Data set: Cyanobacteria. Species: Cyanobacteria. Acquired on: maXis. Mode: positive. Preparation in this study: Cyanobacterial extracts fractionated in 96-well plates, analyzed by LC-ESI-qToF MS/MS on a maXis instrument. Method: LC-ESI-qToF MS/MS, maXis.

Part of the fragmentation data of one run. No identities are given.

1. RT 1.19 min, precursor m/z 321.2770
162.9731 (100),
240.9851 (48),
180.9835 (46),
241.9903 (23),
242.9832 (15),
164.9682 (13),
163.9784 (9),
258.9994 (8),
162.9120 (8),
243.9918 (7),
166.9644 (6),
307.7254 (6),
182.9871 (6),
244.9905 (6),
133.0985 (6),
260.0101 (6),
263.9391 (6),
201.0015 (6),
261.9001 (6),
311.8543 (6),
88.9493 (5),
89.9240 (5),
319.2162 (5)

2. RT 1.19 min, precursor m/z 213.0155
146.0065 (100),
137.0010 (77),
176.0089 (42),
116.0038 (28),
106.9987 (18),
97.9948 (18),
135.0549 (17),
137.9996 (11),
177.0034 (10),
154.9930 (9),
125.0096 (8),
142.1114 (7),
117.0257 (7),
147.0062 (7),
204.0111 (7),
173.0324 (7),
181.0758 (6),
145.9823 (6),
134.9732 (5),
71.9576 (5),
152.9930 (5),
175.8997 (5),
194.0802 (5),
107.9945 (5),
145.8838 (5),
155.0103 (5),
101.0046 (5),
98.0568 (4),
136.0554 (4)

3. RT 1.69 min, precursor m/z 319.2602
162.9723 (100),
180.9828 (54),
240.9871 (48),
163.9750 (15),
258.9965 (11),
242.9809 (10),
164.9659 (8),
255.0544 (8),
317.1860 (7),
179.9790 (7),
134.9781 (7),
241.9861 (7),
182.9818 (6),
274.1933 (6),
198.9954 (6),
235.9381 (6),
275.1265 (6),
154.9756 (6),
252.9678 (6),
303.8458 (6),
243.7276 (5),
240.8844 (5),
299.0440 (5)

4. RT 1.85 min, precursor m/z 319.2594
162.9730 (100),
240.9863 (52),
180.9827 (20),
241.9993 (13),
242.9818 (10),
239.9622 (8),
239.9930 (7),
286.9273 (7),
55.0587 (7),
243.0109 (7),
256.9171 (7),
182.9760 (7),
300.2878 (7),
182.9194 (6),
198.9977 (6),
208.9432 (6),
166.9623 (5),
50.9326 (5),
163.9759 (5),
317.2047 (4)

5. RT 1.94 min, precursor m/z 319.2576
162.9729 (100),
240.9874 (82),
180.9842 (53),
242.9853 (20),
164.9633 (15),
258.9990 (11),
317.2097 (11),
241.9906 (10),
317.1577 (10),
158.9656 (8),
218.9863 (7),
237.1592 (7),
182.9865 (7),
205.8597 (7),
227.2812 (7),
111.1204 (6),
237.1163 (6),
136.9782 (6),
177.1263 (6),
148.9178 (6),
198.9888 (6),
209.1184 (6),
221.0788 (6),
138.0398 (6),
210.9061 (6),
183.9675 (6),
239.9589 (6),
295.8801 (6),
134.1404 (6),
239.1243 (5),
240.9554 (5),
282.0073 (5),
181.9867 (5),
298.8720 (5),
298.9993 (5),
301.1225 (5)

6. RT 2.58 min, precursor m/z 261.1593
202.0016 (100),
72.0422 (89),
259.1131 (87),
192.9844 (85),
219.9506 (76),
182.0783 (72),
178.9415 (69),
197.9814 (65),
72.0202 (63),
163.0367 (62),
180.9833 (62),
197.8827 (62),
184.0260 (61),
223.0006 (59),
171.0623 (56),
219.1005 (55),
164.1030 (54),
245.1405 (54),
259.1451 (54),
135.1149 (52),
181.0541 (52),
189.0219 (51),
202.0424 (51),
218.0749 (51),
220.0484 (51),
180.9386 (49),
222.0478 (49),
233.1292 (49),
162.9748 (34)

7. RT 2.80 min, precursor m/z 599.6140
460.4128 (100),
486.4246 (89),
528.4924 (89),
439.8910 (79),
530.1816 (79),
322.1170 (74),
140.1431 (71),
368.9016 (71),
141.1454 (70),
211.0683 (70),
374.3087 (70),
435.9687 (70),
159.0397 (68),
417.0674 (68),
560.1249 (68),
339.9006 (67),
425.0780 (67),
533.1821 (67),
520.1957 (65),
556.9743 (65),
392.8656 (64),
401.9248 (64),
418.0636 (64),
583.1918 (64),
382.9551 (62),
280.9162 (61),
419.2564 (61),
203.0860 (59),
248.0304 (59),
351.1400 (59),
398.9705 (59),
405.1824 (59),
168.0645 (58),
237.1075 (58),
483.1457 (58),
360.2285 (56)

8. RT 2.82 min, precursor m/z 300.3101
140.1418 (100),
240.9861 (43),
209.1539 (38),
219.1441 (35),
91.0560 (32),
200.0408 (31),
266.1389 (31),
222.0727 (31),
173.0667 (30),
209.1352 (30),
155.1171 (29),
275.0544 (29),
170.9972 (29),
211.0712 (29),
235.1690 (29),
292.7708 (29),
101.9508 (27),
226.8738 (26),
217.1561 (26),
153.1237 (25),
180.9837 (25),
196.0368 (25),
236.9788 (25),
179.9623 (24),
233.0653 (24),
244.1756 (24),
267.2079 (24),
149.0201 (23)

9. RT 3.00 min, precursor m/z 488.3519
470.2858 (100),
413.2717 (64),
412.2812 (39),
431.2874 (39),
430.2916 (36),
171.1091 (35),
231.0921 (34),
158.0801 (32),
303.1324 (32),
328.0616 (31),
375.2173 (31),
435.7155 (31),
440.5257 (30),
456.1470 (30),
310.1215 (29),
319.2453 (29),
211.1464 (29),
235.0592 (29),
251.0700 (29),
263.0997 (28),
347.2213 (28),
486.2428 (28),
429.7635 (28),
444.9720 (28),
232.1064 (27),
314.8804 (27),
332.9557 (27),
485.2523 (27),
385.1974 (26),
292.9377 (26),
333.0756 (26),
367.1001 (26),
414.2706 (26),
426.0756 (26),
161.1343 (25),
263.1288 (25)

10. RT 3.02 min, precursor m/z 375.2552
343.1881 (100),
259.1279 (37),
345.1956 (37),
373.2038 (34),
344.1994 (29),
362.7253 (22),
355.1803 (20),
321.1499 (19),
357.2398 (19),
260.0296 (18),
279.9565 (18),
341.1820 (17),
281.1362 (16),
144.0918 (16),
187.1089 (16),
197.0436 (16),
210.9150 (16),
275.1590 (16),
299.1820 (16),
309.1654 (16),
175.1076 (15),
216.1121 (15),
294.9536 (15),
295.0835 (15),
356.1726 (15),
152.1109 (15),
204.1165 (15),
287.0824 (15),
335.1739 (15),
134.1013 (14),
221.1205 (14),
293.9464 (14),
298.1436 (14),
373.3123 (14),
199.1468 (14),
237.1165 (14)

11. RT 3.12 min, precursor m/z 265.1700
263.1265 (100),
121.1009 (37),
185.0542 (25),
109.1041 (22),
200.9310 (21),
116.9677 (21),
202.0381 (20),
189.1311 (20),
186.1575 (19),
224.0742 (19),
140.0012 (19),
184.0649 (19),
111.0262 (19),
217.0856 (19),
231.0949 (19),
132.9907 (18),
201.0918 (18),
204.0994 (18),
205.0414 (18),
131.0862 (18),
211.1463 (18),
179.1021 (17),
147.1025 (17),
156.0328 (17),
157.0610 (17),
180.9469 (17),
133.9263 (16),
263.2061 (16),
189.0833 (16),
231.1826 (16),
169.0147 (16),
222.0861 (16),
209.1301 (15),
227.9839 (15),
129.0684 (15),
165.1277 (15)

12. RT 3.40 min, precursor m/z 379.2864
377.2285 (100),
340.3085 (48),
187.1093 (43),
208.0960 (43),
159.1228 (42),
205.1644 (42),
253.0225 (42),
120.0938 (42),
175.1147 (42),
194.0502 (41),
264.8879 (39),
307.0670 (39),
207.1299 (38),
246.0232 (38),
141.0417 (37),
194.1133 (37),
214.1003 (37),
315.1034 (37),
243.9459 (36),
197.1195 (35),
303.1397 (35),
193.0509 (35),
213.1551 (35),
360.8185 (35),
79.9386 (33),
117.0734 (33),
220.1043 (33),
376.2608 (33),
202.0216 (32),
134.1016 (32),
312.1681 (32),
297.2070 (31),
333.2048 (31),
361.2267 (31),
227.1410 (30),
245.0411 (30)
